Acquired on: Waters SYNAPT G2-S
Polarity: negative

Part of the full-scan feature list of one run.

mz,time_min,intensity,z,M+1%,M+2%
333.005,10.77,2.2e2,-,-,-
838.586,10.78,3.1e2,-,-,-
409.232,10.78,2.3e2,-,-,-
385.186,10.80,3.7e2,-,-,-
483.236,10.80,2.6e2,-,-,-
383.311,10.83,4.0e2,-,-,-
213.015,10.83,2.3e2,-,-,-
299.147,10.85,6.2e2,-,-,-
397.076,10.85,3.4e2,-,-,-
409.096,10.85,3.4e2,-,-,-
393.132,10.85,2.3e2,-,-,-
283.262,10.85,2.2e2,-,-,-
377.159,10.86,8.2e2,1,26,-
347.147,10.86,3.3e2,-,-,-
465.057,10.86,2.3e2,-,-,-
365.138,10.88,7.1e2,-,-,-
353.199,10.88,4.1e2,-,-,-
397.202,10.88,3.6e2,-,-,-
552.045,10.88,3.3e2,-,-,-
245.012,10.90,2.8e2,-,-,-
483.268,10.91,2.6e2,-,-,-
332.920,10.91,2.2e2,-,-,-
531.066,10.93,4.7e2,-,-,-
309.152,10.93,3.4e2,-,-,-
567.013,10.98,5.7e2,-,-,-
555.039,10.98,2.4e2,-,-,-
421.184,11.03,5.7e2,-,-,-
389.159,11.03,3.6e2,-,-,-
453.122,11.03,2.2e2,-,-,-
321.172,11.05,3.6e3,1,19,8
397.201,11.05,5.9e2,-,-,-
531.056,11.05,3.9e2,-,-,-
866.494,11.05,2.2e2,-,-,-
207.993,11.08,3.6e2,-,-,-
218.985,11.10,3.6e2,-,-,-
865.491,11.10,3.0e2,-,-,-
521.146,11.15,4.8e2,-,-,-
323.188,11.17,1.6e3,1,30,-
489.210,11.17,1.0e3,1,34,-
505.180,11.17,3.3e2,-,-,-
